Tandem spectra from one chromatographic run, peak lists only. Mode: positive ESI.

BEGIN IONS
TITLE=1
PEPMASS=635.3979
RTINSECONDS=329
635.3954 999
633.3620 235
89.0613 155
133.0862 116
173.1158 82
405.2125 67
177.1131 63
632.3976 62
632.7081 61
309.1812 59
633.2769 59
308.1870 56
323.1826 56
449.2427 55
182.0992 54
191.1019 54
337.1850 54
428.2379 52
195.0774 51
454.2484 51
245.1504 50
511.2396 50
END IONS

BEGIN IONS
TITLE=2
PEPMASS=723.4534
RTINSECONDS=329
723.4529 999
721.3625 140
721.4658 116
184.0751 100
720.4216 81
135.1148 78
282.8407 77
569.3381 77
720.3781 74
143.1067 70
670.3987 65
687.3306 65
227.1281 63
271.1920 63
133.0857 62
161.0968 56
265.1514 56
519.3445 55
186.1061 54
563.3351 54
591.3824 54
102.0648 52
END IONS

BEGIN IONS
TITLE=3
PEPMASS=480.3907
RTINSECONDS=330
480.3924 999
350.3191 816
478.4128 245
200.1035 198
281.2940 113
351.3177 112
368.3291 106
199.1718 105
477.2782 58
133.0814 51
199.1310 51
428.1791 48
240.2676 44
405.1649 44
478.2848 43
461.3068 39
173.0771 38
477.2267 37
164.0842 35
459.2834 35
127.0800 34
200.1725 34
END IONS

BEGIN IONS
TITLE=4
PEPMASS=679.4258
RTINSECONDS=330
679.4274 999
677.3998 283
677.3642 232
449.2542 158
184.0737 156
676.3885 135
267.1162 114
315.1973 94
493.2434 94
179.1064 90
367.2729 88
424.7244 88
133.0956 87
487.3215 83
676.3430 76
137.1375 75
249.1104 75
498.3979 75
366.2604 71
115.0756 69
413.1993 68
135.0710 66
END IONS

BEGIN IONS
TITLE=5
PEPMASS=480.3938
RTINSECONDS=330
480.3905 999
350.3173 438
200.1021 227
478.4154 194
199.1698 111
351.3236 74
281.3040 63
405.1674 54
240.2628 51
368.3304 47
437.3923 45
387.1472 40
157.0995 40
423.1724 39
173.1199 34
329.2032 33
428.1733 32
229.1562 30
461.2746 29
364.2223 28
426.1960 28
143.0631 27
END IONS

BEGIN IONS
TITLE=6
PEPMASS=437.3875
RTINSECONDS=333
437.3855 999
157.0959 164
435.3180 155
435.3728 47
139.0862 39
435.2304 28
419.2814 21
417.3065 16
155.0773 15
97.0999 15
267.1502 15
158.0989 14
404.6885 11
337.1528 11
374.6703 11
432.3002 11
111.0828 10
325.3218 10
115.0578 9
200.1327 9
326.3350 9
140.0595 9
END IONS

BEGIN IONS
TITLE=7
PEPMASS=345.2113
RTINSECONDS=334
282.2803 999
343.3300 886
283.2823 329
345.2107 202
326.3053 157
174.0084 120
197.0477 120
326.2634 120
208.2088 113
240.2341 103
118.0635 99
278.0684 99
327.2073 96
199.1694 92
242.0743 92
88.0747 89
121.0987 86
274.0996 86
274.8283 86
302.2124 86
328.2025 86
343.1770 86
END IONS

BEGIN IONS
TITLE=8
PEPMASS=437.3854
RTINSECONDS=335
437.3845 999
157.0969 177
435.3189 119
435.3694 110
158.0988 27
325.3260 26
435.2639 25
155.0788 24
200.1398 22
333.1701 18
434.3889 17
285.1834 13
417.2641 13
113.0523 11
140.0861 11
435.2232 11
263.0459 10
421.2983 10
199.0973 10
102.0613 9
159.1190 9
168.9856 9
END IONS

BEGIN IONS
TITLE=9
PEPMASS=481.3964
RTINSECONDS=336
350.3162 999
481.3931 715
351.3171 366
478.4077 315
281.2983 192
282.2883 172
479.4047 168
155.1199 137
200.1009 132
479.2948 132
133.1037 126
283.2859 119
113.0707 115
352.3219 112
250.2444 110
478.7682 104
296.1565 99
107.0836 97
478.2582 97
151.1028 86
478.8604 75
159.1111 73
END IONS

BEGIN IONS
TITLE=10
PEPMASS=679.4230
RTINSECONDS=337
679.4213 999
677.3669 750
491.3077 182
177.1073 115
677.4720 104
153.0990 100
89.0584 90
124.0823 78
403.2279 78
329.1998 76
676.8906 75
676.3708 72
331.1845 71
87.0443 68
223.1007 62
643.4241 62
381.1855 61
655.4155 61
663.4136 61
275.2025 60
385.2029 60
566.7162 60
END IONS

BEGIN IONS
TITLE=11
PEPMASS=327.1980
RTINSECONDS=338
327.2005 999
307.2668 457
91.0538 438
171.0105 372
185.0253 333
137.0922 287
325.2673 287
211.1273 274
250.1177 242
308.2782 235
325.3204 229
81.0706 189
127.1158 183
135.1179 183
228.0831 176
325.1462 170
139.1151 163
161.0175 163
259.1599 163
310.1606 163
290.1842 157
135.1011 150
END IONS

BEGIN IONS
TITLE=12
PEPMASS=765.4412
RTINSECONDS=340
765.4407 999
763.4084 293
763.4575 220
437.2135 126
89.0599 117
227.1259 105
577.3417 101
541.2906 99
211.0871 89
175.0988 87
156.1120 85
293.2105 85
447.2329 80
213.1163 76
701.3801 76
232.0925 73
277.1187 73
112.0370 71
266.1696 71
121.0991 69
303.1749 69
761.4966 69
END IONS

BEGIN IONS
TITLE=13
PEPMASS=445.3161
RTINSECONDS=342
445.3146 999
419.1766 189
420.1818 89
438.1910 50
437.1844 46
401.1673 44
129.0853 34
276.9963 34
195.0657 29
269.1537 28
430.7018 28
421.1725 27
443.2690 27
443.3104 27
263.1041 26
153.1023 26
206.0492 26
383.1667 26
282.2814 25
147.0404 24
319.1208 24
427.3513 24
END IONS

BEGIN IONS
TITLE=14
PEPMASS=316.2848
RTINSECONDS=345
106.0852 999
316.2865 853
255.2305 345
88.0759 327
298.2719 85
107.0887 78
299.2791 43
109.1105 36
191.1428 23
206.1974 23
107.0494 20
123.1079 20
135.0811 20
END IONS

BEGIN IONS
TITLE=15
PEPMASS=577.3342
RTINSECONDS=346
575.3311 999
193.1171 733
311.1954 546
215.1845 519
319.2151 479
575.3820 453
177.1138 440
147.0767 426
165.1258 426
525.3701 426
133.0789 413
157.1031 413
365.6708 413
398.7029 413
472.2736 400
153.1284 386
190.1339 386
293.1351 386
85.0597 373
369.1660 373
445.3179 373
553.7606 373
END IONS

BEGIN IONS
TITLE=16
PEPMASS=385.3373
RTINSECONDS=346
282.2785 999
367.3314 792
385.3390 323
368.3346 320
283.2849 315
371.1733 143
383.3365 134
251.1207 117
113.0709 114
345.2738 114
131.0804 111
365.3173 105
193.0387 96
130.0534 93
235.2038 93
106.0887 90
325.1579 90
83.0870 87
107.8991 87
357.1953 84
367.1977 84
367.4333 84
END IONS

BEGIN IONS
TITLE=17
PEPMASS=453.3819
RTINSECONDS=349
453.3826 999
113.0703 644
282.2796 488
438.9302 153
99.0800 149
149.1309 146
283.2811 146
235.1664 143
451.3987 143
257.0880 123
157.0918 120
254.0822 120
174.1238 110
213.1375 103
245.1908 103
284.6906 100
301.2213 96
335.1787 96
450.3503 96
360.2553 93
442.7138 93
214.1306 90
END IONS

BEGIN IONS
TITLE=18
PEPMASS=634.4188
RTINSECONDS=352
454.3501 999
154.0873 487
472.3693 371
455.3574 357
632.3870 296
631.4031 288
142.0888 246
632.4335 188
616.4191 158
436.3416 155
617.3768 147
621.4208 147
215.1438 136
123.0786 122
137.0995 113
399.2613 113
325.3199 108
441.3204 102
465.3095 102
285.0995 100
281.2273 97
209.0431 94
END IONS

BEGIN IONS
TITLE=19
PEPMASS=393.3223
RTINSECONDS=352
393.3218 999
349.2959 27
113.0683 25
152.0711 22
391.1818 20
391.3350 20
133.0991 18
361.2860 18
88.0953 16
195.1164 16
255.1424 16
297.1389 16
391.2187 16
135.0734 15
386.2167 15
225.1944 14
245.2283 14
301.0796 14
179.0919 13
345.2527 13
374.2649 13
391.2507 13
END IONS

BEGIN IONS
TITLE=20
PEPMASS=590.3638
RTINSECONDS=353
590.3632 999
307.2655 331
587.3541 320
89.0589 250
262.1339 172
588.3715 170
293.7018 159
570.3547 155
177.1134 148
587.8643 115
587.3004 108
396.3414 106
427.3515 106
80.0540 97
505.3065 97
175.0975 95
243.1432 86
570.8682 86
320.2122 84
433.1924 84
319.2295 80
425.3430 80
END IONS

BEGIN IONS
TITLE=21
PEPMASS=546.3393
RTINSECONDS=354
546.3389 999
307.2662 306
308.2614 127
357.2290 91
543.3347 90
543.8342 81
527.3202 76
155.0982 75
89.0614 72
245.2247 70
133.0986 63
188.1001 59
293.2115 58
358.2245 57
528.3368 53
305.2495 51
177.1146 50
267.1277 50
175.1045 49
309.2741 49
189.1139 45
227.1249 44
END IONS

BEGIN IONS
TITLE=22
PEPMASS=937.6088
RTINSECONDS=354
937.6066 999
325.3188 76
823.5011 35
933.6733 33
326.3222 31
133.0880 23
639.3586 19
307.2590 19
935.5826 18
935.5469 18
227.1255 16
934.6658 16
308.2709 15
935.5106 14
935.6711 14
401.3299 14
177.1094 13
934.5820 13
282.2860 12
227.2565 11
415.3595 11
439.2193 11
END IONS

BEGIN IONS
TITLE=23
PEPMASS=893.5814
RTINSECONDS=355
893.5820 999
325.3232 78
889.6279 32
889.5393 19
890.6301 18
124.0785 13
891.6029 13
125.0997 12
891.4373 11
227.1262 10
308.2646 10
394.3211 10
453.3770 10
796.5463 10
393.2972 9
891.5397 9
597.3150 9
795.5413 9
326.3214 8
780.4920 8
281.1600 8
400.9747 8
END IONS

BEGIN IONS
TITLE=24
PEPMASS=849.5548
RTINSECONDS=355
849.5558 999
325.3196 118
326.3283 27
846.5980 19
307.2657 18
847.4169 17
846.4765 16
178.1155 16
133.0986 15
845.5806 15
847.4787 14
477.2911 13
735.4524 13
508.2910 13
306.1838 12
401.2456 11
846.5353 11
286.1689 10
385.1309 10
413.2423 10
845.5224 10
281.2982 9
END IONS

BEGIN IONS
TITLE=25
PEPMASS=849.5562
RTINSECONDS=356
849.5554 999
325.3218 62
847.4758 32
845.5942 21
308.2659 18
735.4495 18
307.2662 17
845.5245 15
847.5559 14
317.2086 14
751.5183 13
184.0731 12
326.3187 12
170.1316 11
525.3929 11
99.0814 11
551.2599 11
467.3015 10
583.2822 10
846.4929 10
455.7788 9
176.0751 9
END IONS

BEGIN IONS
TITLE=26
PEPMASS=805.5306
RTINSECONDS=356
805.5291 999
433.1917 43
325.3142 35
307.2621 32
801.5975 28
803.4467 24
803.5086 23
507.2711 20
691.4105 19
326.3283 18
707.4954 17
435.1934 17
684.0636 16
794.0093 15
434.2025 15
451.2051 14
609.4580 14
479.1923 14
441.2443 13
393.2412 13
509.3186 13
757.3871 13
END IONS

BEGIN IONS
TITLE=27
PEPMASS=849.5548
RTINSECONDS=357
849.5549 999
325.3204 85
845.5933 25
846.4954 20
326.3220 18
847.4688 15
847.5352 14
735.4524 13
666.9166 11
847.4155 11
845.5411 11
846.6011 11
184.0740 10
751.5338 10
847.9017 10
537.3300 9
666.4198 9
736.4844 9
662.4883 9
275.1558 8
493.2737 8
789.4457 8
END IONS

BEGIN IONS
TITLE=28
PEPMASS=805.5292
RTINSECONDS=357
805.5292 999
325.3234 71
433.1932 41
326.3203 29
307.2720 27
415.1905 26
227.1260 24
803.4598 22
284.1050 21
622.9036 20
308.2639 18
451.2051 18
327.3308 17
649.3480 17
133.0845 16
434.1862 16
483.2981 16
593.3216 16
622.3939 15
803.5754 15
416.1886 15
759.4011 14
END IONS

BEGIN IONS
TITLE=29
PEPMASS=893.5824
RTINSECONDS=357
893.5815 999
325.3230 59
326.3235 32
890.5298 23
889.5479 17
710.9358 16
175.1292 16
393.3195 15
555.3004 14
779.4666 14
889.6412 14
595.3285 13
891.4725 13
889.6016 12
889.4836 12
890.6383 12
113.0677 11
185.1235 11
307.2609 11
434.2275 11
710.4258 11
845.5453 11
END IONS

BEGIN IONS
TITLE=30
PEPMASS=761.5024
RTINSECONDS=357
761.4999 999
647.3892 30
467.3032 29
188.1070 27
663.4597 25
759.4327 24
550.2908 24
759.4862 21
178.0960 21
341.2768 21
325.3147 18
717.4651 17
759.5797 17
195.1130 17
311.2461 17
593.3281 17
146.1158 16
326.3221 16
123.1191 16
752.9221 16
399.2633 15
415.2354 15
END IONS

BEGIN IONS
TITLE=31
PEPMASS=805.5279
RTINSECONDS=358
805.5274 999
325.3232 124
803.4821 84
433.1883 66
326.3268 65
803.4451 55
623.3798 44
133.0866 37
415.1851 35
802.5911 32
329.2453 32
451.2103 30
801.4891 28
801.5665 28
379.1543 25
691.4155 25
657.4175 24
390.1914 23
283.1552 22
755.3551 22
763.5056 21
111.1155 21
END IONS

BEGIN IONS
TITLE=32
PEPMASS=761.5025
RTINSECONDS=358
761.5001 999
325.3228 77
211.0919 50
433.1899 45
205.1184 37
415.2044 35
307.2613 34
759.4755 33
758.4471 32
745.4196 30
635.3597 29
251.0820 28
577.3276 28
759.4141 27
647.3925 26
758.1135 26
315.2510 26
339.2719 26
547.3188 26
675.4444 26
684.3702 26
295.1210 25
END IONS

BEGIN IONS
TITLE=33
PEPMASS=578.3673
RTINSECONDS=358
578.3625 999
133.0841 238
575.8892 135
89.0580 105
575.3548 99
199.1251 98
210.1103 62
102.0677 61
567.8771 57
576.3638 57
177.1141 47
155.1017 45
567.3770 41
241.2254 40
333.1983 38
497.2216 38
517.2059 33
99.1181 32
151.1133 30
167.0708 30
186.1189 30
321.2468 29
END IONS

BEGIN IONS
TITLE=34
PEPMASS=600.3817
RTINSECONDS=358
600.3750 999
133.0856 145
177.1125 103
597.3683 102
597.8942 91
89.0607 81
221.1385 81
243.1553 78
155.0980 65
589.8839 65
598.3767 45
124.0793 34
589.3867 34
199.1230 31
125.0944 30
360.2482 30
233.0669 29
305.2265 27
521.7982 27
543.3397 25
253.1609 24
107.0648 23
END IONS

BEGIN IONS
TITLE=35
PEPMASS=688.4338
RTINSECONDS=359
688.4305 999
686.4523 323
685.9476 249
177.1121 212
685.4418 167
133.0853 150
221.1376 135
325.3218 111
89.0598 100
257.2457 65
467.3185 61
685.3793 59
487.3087 53
113.1282 46
298.1692 46
417.2413 46
509.3214 46
655.4173 46
189.1303 44
188.1045 42
678.4501 42
671.4150 41
END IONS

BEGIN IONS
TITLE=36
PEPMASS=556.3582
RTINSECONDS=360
556.3501 999
133.0851 134
553.3449 75
89.0587 73
177.1102 72
545.3610 69
554.6719 67
188.1029 59
221.1365 49
265.1638 45
146.0911 40
232.1294 39
539.3470 38
113.1311 37
553.8323 35
131.0653 34
85.1010 34
537.3472 34
169.1957 33
294.2163 31
199.1218 31
554.3697 28
END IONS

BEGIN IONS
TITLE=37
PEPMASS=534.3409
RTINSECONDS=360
534.3378 999
133.0855 164
89.0571 143
177.1131 135
378.3398 95
531.3283 90
221.1374 83
532.3743 82
531.8409 75
523.3559 55
144.0770 48
113.0570 45
102.0670 43
80.0556 42
225.1015 40
523.8490 37
199.1290 36
210.1156 35
175.0974 28
243.1491 27
251.0768 26
151.1135 26
END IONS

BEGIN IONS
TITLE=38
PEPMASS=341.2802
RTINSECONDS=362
131.0813 999
341.2813 550
114.0544 359
132.0834 67
113.0714 43
END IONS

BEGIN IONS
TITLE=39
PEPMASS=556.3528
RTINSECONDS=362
556.3519 999
133.0852 140
177.1118 111
553.3470 70
89.0588 68
554.3674 67
545.3608 38
155.1022 36
554.6730 35
553.8470 35
113.1315 33
199.1227 32
188.1035 30
265.1618 26
546.3685 26
102.0673 26
166.0870 23
545.8619 23
461.2586 22
178.1187 22
227.1987 22
221.1357 20
END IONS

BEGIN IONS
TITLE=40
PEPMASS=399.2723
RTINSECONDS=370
399.2720 999
282.2799 115
397.2961 58
397.3437 39
283.2732 35
397.2367 11
381.3254 7
380.3318 7
352.3560 6
284.2671 6
137.1317 6
320.1675 6
353.3197 6
364.7026 6
132.8807 5
296.2958 5
97.1011 5
305.1500 5
357.3173 5
END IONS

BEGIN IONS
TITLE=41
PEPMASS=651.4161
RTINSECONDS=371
651.4104 999
649.4429 444
648.9340 135
133.0864 94
221.1361 61
177.1109 59
89.0587 55
648.4078 50
640.9208 43
640.4213 32
647.7280 29
113.1283 28
265.1675 28
188.1001 25
243.1501 20
241.2207 20
199.1275 19
560.3432 19
190.1241 18
127.1484 17
647.8481 17
648.0530 15
END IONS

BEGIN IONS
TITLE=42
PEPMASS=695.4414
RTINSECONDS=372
695.4356 999
693.4726 397
692.9573 171
177.1125 56
133.0841 50
89.0592 37
693.3917 33
243.1577 32
692.4229 31
155.0975 26
199.1258 22
227.1289 19
684.4396 19
175.0963 17
221.1344 17
102.0657 16
184.0729 15
287.1768 15
639.3693 14
684.9556 14
157.0797 14
85.1010 14
END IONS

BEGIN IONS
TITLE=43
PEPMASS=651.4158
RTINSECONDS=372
651.4113 999
649.4467 277
648.9323 112
133.0866 81
177.1111 63
648.4059 51
89.0587 48
221.1378 40
199.1254 38
640.9197 33
85.1007 32
265.1660 20
649.3547 15
243.1572 15
155.0988 14
290.7318 14
99.1163 13
188.1049 13
111.1193 12
232.1312 12
333.1920 11
87.0437 11
END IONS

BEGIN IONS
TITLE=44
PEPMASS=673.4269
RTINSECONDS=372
673.4237 999
670.9425 182
671.4480 144
133.0859 92
177.1110 86
89.0585 57
221.1373 51
670.4177 44
662.9401 26
199.1244 25
243.1482 23
232.1274 20
85.1021 19
662.4319 16
663.4497 15
265.1703 15
301.2180 13
582.3651 13
333.1904 13
124.0805 12
134.0894 12
571.3384 11
END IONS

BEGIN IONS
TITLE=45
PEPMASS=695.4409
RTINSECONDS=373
695.4369 999
693.4672 266
692.9599 160
133.0862 104
89.0586 44
177.1112 43
692.4161 41
221.1407 33
265.1603 29
243.1512 27
662.4409 23
155.0998 22
85.0984 21
684.4448 20
684.9445 18
685.4488 14
604.8724 14
276.1552 13
199.1234 13
323.2635 12
309.1895 12
384.2383 11
END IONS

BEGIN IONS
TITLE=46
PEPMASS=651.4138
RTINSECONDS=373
651.4111 999
649.4451 187
648.9348 121
133.0852 81
177.1112 49
648.3972 45
89.0590 40
221.1380 39
243.1497 24
199.1276 23
640.9156 23
265.1667 20
640.4186 20
102.0667 19
113.1336 16
637.3719 15
85.1001 12
155.0993 12
315.2888 12
309.1926 11
131.0716 11
127.1460 11
END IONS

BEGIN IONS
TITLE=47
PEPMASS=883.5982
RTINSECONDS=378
883.5970 999
881.5809 29
880.6470 16
879.6561 11
879.6457 10
881.4965 7
89.0589 7
372.3300 6
END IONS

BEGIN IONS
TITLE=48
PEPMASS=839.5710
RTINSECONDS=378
839.5696 999
837.5574 47
835.6273 23
836.6205 12
835.5756 8
461.2687 5
END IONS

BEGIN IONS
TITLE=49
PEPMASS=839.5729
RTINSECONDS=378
839.5695 999
837.5575 41
835.6193 24
836.6252 16
393.3065 7
155.1050 6
259.1511 6
END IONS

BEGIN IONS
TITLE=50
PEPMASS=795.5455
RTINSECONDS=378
795.5450 999
793.5349 31
791.5887 19
792.5875 11
420.3264 9
791.4477 6
393.3011 6
421.3219 5
END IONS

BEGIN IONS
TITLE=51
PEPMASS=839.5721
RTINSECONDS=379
839.5698 999
837.5486 20
835.6160 18
836.6281 11
836.4957 7
837.6310 6
END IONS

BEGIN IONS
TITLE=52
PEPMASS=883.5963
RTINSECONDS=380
883.5971 999
879.6477 20
881.5809 15
133.0840 11
880.6436 8
879.5939 5
407.3275 5
503.3656 5
END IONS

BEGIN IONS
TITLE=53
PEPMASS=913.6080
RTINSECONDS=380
913.6075 999
909.6557 22
909.6001 11
910.6546 11
89.0592 8
911.6027 7
911.6520 6
177.1106 5
END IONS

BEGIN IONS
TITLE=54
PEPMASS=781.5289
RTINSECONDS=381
781.5289 999
777.5734 8
END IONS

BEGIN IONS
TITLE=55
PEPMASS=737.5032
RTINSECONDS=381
737.5026 999
734.5569 6
END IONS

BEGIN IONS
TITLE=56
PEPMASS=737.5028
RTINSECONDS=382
737.5029 999
734.5568 8
END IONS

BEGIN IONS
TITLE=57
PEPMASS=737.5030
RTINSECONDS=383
737.5021 999
END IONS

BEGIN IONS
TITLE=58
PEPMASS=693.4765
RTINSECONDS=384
693.4760 999
END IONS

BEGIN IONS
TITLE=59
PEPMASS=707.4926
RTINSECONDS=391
707.4926 999
704.5436 6
END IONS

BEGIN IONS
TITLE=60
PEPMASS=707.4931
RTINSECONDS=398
707.4925 999
END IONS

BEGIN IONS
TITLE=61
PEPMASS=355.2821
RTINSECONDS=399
353.3531 999
355.2815 434
309.3255 37
END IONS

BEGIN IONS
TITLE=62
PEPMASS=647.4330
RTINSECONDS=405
647.4332 999
645.4402 34
645.4080 31
416.3409 26
391.2964 23
644.5157 19
256.2250 18
270.3145 17
326.2904 17
408.2825 17
644.3925 17
283.1538 16
644.9644 16
260.1506 14
421.3118 14
89.0627 13
381.3199 13
113.0724 13
172.1218 13
408.8208 13
643.9220 13
143.1006 12
END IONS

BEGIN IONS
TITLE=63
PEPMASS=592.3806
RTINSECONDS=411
592.3792 999
589.4292 558
590.4283 294
589.8980 82
281.2947 58
133.0852 54
589.8618 35
581.8960 29
411.3648 28
411.3097 26
590.5145 26
282.2775 25
232.1266 25
413.2657 25
199.1265 24
507.3350 24
288.1772 23
581.3800 22
590.3460 22
333.1589 21
265.1628 21
139.1461 20
END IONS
